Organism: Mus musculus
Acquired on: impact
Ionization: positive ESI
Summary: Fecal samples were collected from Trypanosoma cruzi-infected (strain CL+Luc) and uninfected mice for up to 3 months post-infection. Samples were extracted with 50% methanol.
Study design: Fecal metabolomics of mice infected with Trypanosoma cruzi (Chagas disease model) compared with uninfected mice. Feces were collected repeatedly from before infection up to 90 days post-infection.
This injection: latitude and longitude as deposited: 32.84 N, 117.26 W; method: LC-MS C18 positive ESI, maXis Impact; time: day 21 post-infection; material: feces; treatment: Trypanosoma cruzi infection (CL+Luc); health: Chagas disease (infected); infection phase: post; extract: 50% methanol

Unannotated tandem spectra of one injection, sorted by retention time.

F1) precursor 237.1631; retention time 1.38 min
strong (>30%): 234.955 107.053
medium (5-30%): 220.135 216.944 120.085 203.942 169.937 198.933 72.086 174.989 201.927 185.933 183.915 186.938 131.005 121.070 168.928
weak (<5%): 204.945 161.016 108.057 149.061 143.003

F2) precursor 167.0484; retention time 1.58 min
strong (>30%): 84.963
medium (5-30%): 102.975 120.084 103.058 122.028 140.037 94.034 142.989 120.985
weak (<5%): 156.977 138.994 104.019

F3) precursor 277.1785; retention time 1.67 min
strong (>30%): 234.956 252.967
medium (5-30%): 235.956 216.945 118.091 100.079 198.936 136.079 236.951 253.968
weak (<5%): 230.936 91.060 116.073 248.944

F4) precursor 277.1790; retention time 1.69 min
strong (>30%): 234.955 252.965
medium (5-30%): 216.944 235.954 100.080 136.080 198.936
weak (<5%): 236.955 118.091 213.925 203.939 253.968 257.978 84.964 248.946 169.936

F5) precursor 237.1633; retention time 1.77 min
strong (>30%): 234.955
medium (5-30%): 107.053 120.086 216.943 169.937 203.943 198.935 185.928 168.929 183.916 174.991 220.137 204.949 186.936
weak (<5%): 201.924 213.929 200.953 151.926 212.927

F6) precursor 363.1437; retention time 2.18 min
strong (>30%): 304.096 278.119
medium (5-30%): 260.106 86.040 305.101 276.099 150.058 176.076 279.121 113.076 257.035 282.030 132.084 323.878
weak (<5%): 156.084 304.950

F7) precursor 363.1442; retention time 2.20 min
strong (>30%): 304.097 278.116
medium (5-30%): 260.105 86.041 305.099 144.086 176.077 150.061 110.076 279.126 261.110 338.912 111.058 276.103 337.210 205.099 232.113 136.080 239.027 336.925
weak (<5%): 320.900 310.921

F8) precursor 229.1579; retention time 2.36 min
strong (>30%): 116.075 86.100 70.070 72.085
medium (5-30%): 174.989 84.084 113.967 201.946 176.988 130.070 69.075 120.059 185.972 84.965 173.059 107.056

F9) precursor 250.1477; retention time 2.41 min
strong (>30%): 137.064 234.955
medium (5-30%): 216.943 138.068 174.989 198.934 158.100 144.087 250.151 179.075 168.083 136.079 157.085
weak (<5%): 122.041 214.091 130.071 154.072 172.079 196.077 205.138 206.139 132.086

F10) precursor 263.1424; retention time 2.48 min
strong (>30%): 137.064 170.064
medium (5-30%): 188.074 142.068 72.086 234.954 179.075 250.147 197.044 244.939
weak (<5%): 122.040 120.085 84.083 230.038 70.069 145.080 252.965 146.065 110.074 177.056

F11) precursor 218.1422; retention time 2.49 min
strong (>30%): 144.085 154.125
medium (5-30%): 145.088 143.077 98.980 155.062 84.083 172.137 130.064 107.053 171.099 117.063
weak (<5%): 155.131 198.930 128.052 149.017 100.993

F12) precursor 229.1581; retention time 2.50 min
strong (>30%): 116.075 86.101 70.070
medium (5-30%): 72.085 149.064 120.085 103.059 110.074 123.050 91.059 136.081 117.076 130.090 147.118 84.084 175.987
weak (<5%): 136.954 107.053 84.048 181.957 130.069 168.102

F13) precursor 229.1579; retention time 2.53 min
strong (>30%): 116.075 86.101 70.070
medium (5-30%): 72.086 120.085 84.085 91.059 174.989 210.078 130.088 110.076 136.079
weak (<5%): 119.053 182.066 182.947 129.105 147.116 103.057 175.990 74.066 84.047 149.064

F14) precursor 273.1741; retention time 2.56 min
strong (>30%): 234.955
medium (5-30%): 252.966 130.091 169.080 238.185 86.100 198.935 256.193 129.106 120.084 184.079 215.081 84.087 116.076 142.090 156.084 220.173 147.114 216.945 175.121 110.077 247.085

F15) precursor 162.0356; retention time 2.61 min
strong (>30%): 116.054 144.049 89.043
medium (5-30%): 134.063 117.060 107.053 145.055 146.064 148.042 119.023 106.069
weak (<5%): 133.056 105.051 91.058 148.011 90.044 128.028 115.047 143.041 144.085 104.052

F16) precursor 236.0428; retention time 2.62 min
strong (>30%): 162.059
medium (5-30%): 161.051 178.052 133.057 144.048 188.074 163.062 210.047 220.032 228.057 134.063 202.021 192.036 176.075 116.053 146.064 174.026 208.030
weak (<5%): 160.044 105.061 164.074 208.059

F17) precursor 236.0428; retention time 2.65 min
strong (>30%): 162.059
medium (5-30%): 144.049 210.047 220.033 134.063 163.062 188.074 228.058 161.051 202.021 116.054 133.056 178.054 192.037
weak (<5%): 218.013 176.074 208.030 190.022 174.027 146.064 226.038

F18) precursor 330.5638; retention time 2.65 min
strong (>30%): 162.059 282.032
medium (5-30%): 264.022 238.042 256.053 163.062 220.032 210.047 208.064 300.042 254.037 228.058 202.021
weak (<5%): 246.011 283.034 144.048 192.037 134.064 190.053

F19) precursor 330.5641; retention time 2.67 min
strong (>30%): 162.059 282.032
medium (5-30%): 238.042 256.053 264.021 163.062 220.032 254.037 210.047 228.058 300.042 208.064 202.021 246.012
weak (<5%): 144.048 283.035 190.054 134.065 192.037 236.028

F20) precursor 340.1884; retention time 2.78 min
strong (>30%): 147.059 121.080
medium (5-30%): 282.033 322.179 162.058 340.188 163.091 119.064 136.080 148.061 147.096 256.051 181.101 278.154
weak (<5%): 163.063 110.065 110.075 209.134 120.049 120.082 86.100 178.078

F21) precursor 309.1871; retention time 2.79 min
strong (>30%): 206.122 107.053 292.157 137.063
medium (5-30%): 282.031 126.095 137.111 98.064 162.058 116.075 293.160 264.210 149.063 207.122 250.147 266.189 221.170 238.044 144.106 84.086 256.049 146.062

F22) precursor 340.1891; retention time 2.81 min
strong (>30%): 147.059 121.079
medium (5-30%): 282.032 162.060 322.177 110.074 136.081 146.065 119.065 84.086 137.062 163.088 86.100 209.131 148.062 130.089 338.206 147.116 120.077 256.049 178.077 145.081

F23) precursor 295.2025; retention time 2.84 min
strong (>30%): 136.080
medium (5-30%): 206.120 119.053 107.053 150.082 91.058 278.178 252.048 120.050 84.085 137.082 162.058 224.053 130.090 120.084 86.102 208.059 282.032
weak (<5%): 234.036 293.185 146.064 149.064

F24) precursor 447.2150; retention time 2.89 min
strong (>30%): 177.059 145.032
medium (5-30%): 175.044 201.125 251.140 178.063 86.101 162.059 311.093 116.076 110.075 130.091 146.064 136.079 84.085 148.119 445.206
weak (<5%): 147.119 216.100 149.065 229.124 233.121

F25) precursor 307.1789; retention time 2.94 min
strong (>30%): 70.070 112.090 137.064 110.076
medium (5-30%): 307.177 170.101 221.048 203.041 86.101 263.905 120.085 84.085 206.123 305.157 130.068 162.057 282.029 107.055 147.115 146.065 146.035 256.054

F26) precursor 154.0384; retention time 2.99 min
strong (>30%): 128.054 146.064
medium (5-30%): 129.048 145.057 117.061 130.070 116.052 118.068 144.052

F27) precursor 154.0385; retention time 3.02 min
strong (>30%): 128.054 146.064 129.059
medium (5-30%): 130.069 145.055 132.049 117.059 144.047 102.051 133.053 116.056
weak (<5%): 118.068 119.054 119.022

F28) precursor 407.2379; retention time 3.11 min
strong (>30%): 323.200 214.051 230.142 164.111 212.131 136.079 302.188
medium (5-30%): 86.101 84.083 371.219 120.085 146.062 130.091 266.038 353.209 352.082 379.087 324.201 361.228 196.136 319.214 210.115

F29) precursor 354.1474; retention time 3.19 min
strong (>30%): 150.059 152.074 130.069 163.090 249.105 225.090 281.134 136.081 275.123
medium (5-30%): 293.133 134.064 207.079 263.120 280.121 120.085 285.102 267.113 181.102 279.118 146.066 123.048 159.095

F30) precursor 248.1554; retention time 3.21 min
strong (>30%): 225.094 155.122
medium (5-30%): 112.116 210.071 226.097 84.085 131.054 113.075 107.053 120.062 91.058 119.053 207.084 182.076 179.089 103.058 197.100
weak (<5%): 229.206 104.066 163.042 211.077 129.143

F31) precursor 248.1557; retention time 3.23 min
strong (>30%): 225.095 155.122
medium (5-30%): 112.116 210.071 84.085 107.053 226.097 113.075 131.053 91.059 120.060 182.076 119.053 103.059 179.089 211.077 207.085 129.143 197.100 104.066 156.125
weak (<5%): 163.042

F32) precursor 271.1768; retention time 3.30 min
strong (>30%): 107.053 155.121 150.072 191.074 112.116
medium (5-30%): 165.095 163.079 84.086 135.048 206.121 113.075 108.056 151.078 134.076 121.070 133.069 148.055 129.143 197.133
weak (<5%): 105.074 156.125 132.062

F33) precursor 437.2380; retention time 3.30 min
strong (>30%): 437.237
medium (5-30%): 287.119 305.131 230.142 86.101 357.182 256.139 120.086 269.109 147.050 110.075 136.079 130.089 206.123 405.203 251.098 288.123 129.107 435.278
weak (<5%): 315.116 107.054 159.082

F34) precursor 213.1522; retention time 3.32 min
strong (>30%): 135.121
medium (5-30%): 93.074 107.089 79.058 133.105 91.059 105.049 105.074 136.124 95.054
weak (<5%): 84.965 83.055 125.063 195.096 81.075

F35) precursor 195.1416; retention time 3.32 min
strong (>30%): 135.121 93.075
medium (5-30%): 135.049 91.058 107.089 174.988 105.074 79.059 107.054 105.048 133.104 147.067 95.053 109.071 118.044 119.090 137.065 129.056
weak (<5%): 81.074 77.044 104.066

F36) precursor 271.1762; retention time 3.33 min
strong (>30%): 107.053 155.122 150.071 191.074 112.116
medium (5-30%): 84.085 165.096 163.078 135.047 113.074 148.056 151.077 108.055 206.120 192.077 133.068 133.034 121.069 105.073
weak (<5%): 91.059 119.054 110.076

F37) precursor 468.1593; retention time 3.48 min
strong (>30%): 468.159 236.132 206.121
medium (5-30%): 137.064 235.148 455.256 307.206 277.195 205.137 276.211 306.221 324.232 294.222 107.053 72.086
weak (<5%): 179.074 220.138 393.214 250.148 253.156 136.079 223.148

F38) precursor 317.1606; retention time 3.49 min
strong (>30%): 317.159 245.140
medium (5-30%): 162.059 120.085 149.063 86.101 159.097 91.059 287.049 246.143 175.088 84.085 132.085 157.137 140.077 146.064 144.084 179.075 150.064 145.031 156.107 282.031

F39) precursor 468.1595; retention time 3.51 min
strong (>30%): 468.160
medium (5-30%): 206.121 236.132 455.256
weak (<5%): 137.064 307.207 235.147 324.231 250.146 107.054 306.221 277.195 147.048 162.081 205.138 72.086 352.076 294.037 410.119 294.221 86.101 253.159

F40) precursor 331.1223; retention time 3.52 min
strong (>30%): 149.064 123.049 161.063
medium (5-30%): 152.075 259.119 165.057 170.085 150.068 121.068 295.101 162.063 86.101 280.078
weak (<5%): 225.096 283.125 137.064 70.071 120.083 147.045 175.042 177.059 124.052

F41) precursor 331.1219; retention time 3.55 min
strong (>30%): 149.064 152.074 161.063 123.048
medium (5-30%): 259.118 107.054 86.102 147.049 170.085 121.069 105.073 120.083 93.073 295.101 159.119 173.131 165.055 150.068 249.093 175.041 203.147 259.093

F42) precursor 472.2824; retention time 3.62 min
strong (>30%): 206.121 177.059 236.132 472.280 295.098 157.113
medium (5-30%): 255.106 455.256 147.048 470.270 297.116 207.125 277.194 307.206 294.222 137.063 323.096 86.102 315.123 235.150 178.063 217.052

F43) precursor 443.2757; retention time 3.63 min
strong (>30%): 206.121
medium (5-30%): 277.194 441.216 205.137 107.053 207.124 294.219 276.211 225.094 425.245 443.275 147.047 220.138 223.147 285.113 149.064
weak (<5%): 72.085 157.112 267.105 278.197 98.064

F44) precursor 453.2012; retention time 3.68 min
strong (>30%): 453.203 146.085 347.128 100.080
medium (5-30%): 365.140 367.151 240.060 348.135 120.085 259.169 86.100 366.143 427.089 329.126 349.145 116.074 451.253 206.121 259.098 251.146 241.059 323.092

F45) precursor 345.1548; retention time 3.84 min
strong (>30%): 273.134 345.155
medium (5-30%): 299.108 287.151 215.130 327.099 166.093 131.090 281.093 230.044 274.137 147.120
weak (<5%): 86.101 84.085 143.089 309.101 343.169 263.085 146.118 271.216 148.079 173.133

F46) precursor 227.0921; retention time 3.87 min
strong (>30%): 137.064 107.053 197.016 215.027 179.005
medium (5-30%): 174.989 122.040 184.973 205.091 160.996 211.077 187.078 227.092 198.021 193.070 138.067 188.063 108.057 185.069 156.978 216.032 176.062

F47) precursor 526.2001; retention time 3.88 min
strong (>30%): 526.200
medium (5-30%): 218.106
weak (<5%): 180.105 177.060 162.061 120.085 130.070 331.190 313.181 350.176 86.101 227.093 136.079 322.181 200.093 206.124 481.272 116.074 468.153 297.150 249.106 149.063

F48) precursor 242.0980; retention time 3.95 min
strong (>30%): 137.064 197.016 179.005 215.027
medium (5-30%): 160.995 122.041 229.089 138.067 94.046 150.072 198.021 205.089 187.079
weak (<5%): 211.080 242.098 210.023 180.011 228.035 216.032 229.042 211.030 174.048

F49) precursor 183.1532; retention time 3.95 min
strong (>30%): 72.086
medium (5-30%): 174.989 136.081 176.985 97.972 156.980 142.052 116.974
weak (<5%): 158.973

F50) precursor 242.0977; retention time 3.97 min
strong (>30%): 137.064 197.016 215.026 179.006
medium (5-30%): 122.040 160.995 138.067 229.089 150.072 94.046 211.032 205.089 174.047
weak (<5%): 211.079 198.020 187.079 216.030 242.100 228.035 229.042 188.064 238.019

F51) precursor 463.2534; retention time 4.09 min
strong (>30%): 463.254 391.233
medium (5-30%): 392.236 344.177 156.081 110.075 461.299 146.087
weak (<5%): 192.105 150.063 285.162 133.034

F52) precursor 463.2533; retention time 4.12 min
strong (>30%): 463.254 391.232
medium (5-30%): 344.177 392.236 156.080 192.108 110.077 150.061 137.064 461.255 282.190 120.085
weak (<5%): 133.035 104.058 281.188 285.165 461.303 450.177 86.100 146.096 180.105

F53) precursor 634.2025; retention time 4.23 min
strong (>30%): 536.237 537.240
medium (5-30%): 534.220 538.239 554.248
weak (<5%): 535.226 555.252 522.251 345.147

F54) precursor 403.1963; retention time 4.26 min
strong (>30%): 331.176 403.197
medium (5-30%): 332.181 345.191 273.170
weak (<5%): 333.179

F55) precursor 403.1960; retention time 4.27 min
strong (>30%): 331.176 403.197
medium (5-30%): 332.179 273.171 345.190

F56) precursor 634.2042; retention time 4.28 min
strong (>30%): 536.237 537.241
medium (5-30%): 534.224 554.247 538.239 345.146
weak (<5%): 535.225 522.249

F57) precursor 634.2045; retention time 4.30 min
strong (>30%): 536.238
medium (5-30%): 537.240 534.222 554.248 538.240 345.148
weak (<5%): 535.226 555.251 522.251

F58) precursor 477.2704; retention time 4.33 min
strong (>30%): 477.271 405.249
medium (5-30%): 406.253 351.189 369.198 247.087 352.192
weak (<5%): 451.173 433.160 229.081 370.204 407.253 333.179 387.209 180.108 271.124

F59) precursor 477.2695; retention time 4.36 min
strong (>30%): 477.269 405.249
medium (5-30%): 406.252 351.188 369.198
weak (<5%): 451.168 433.158 247.088 407.253

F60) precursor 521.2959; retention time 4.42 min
strong (>30%): 521.295 449.274
medium (5-30%): 450.275
weak (<5%): 451.278 519.293 519.327 519.250 378.153 344.182
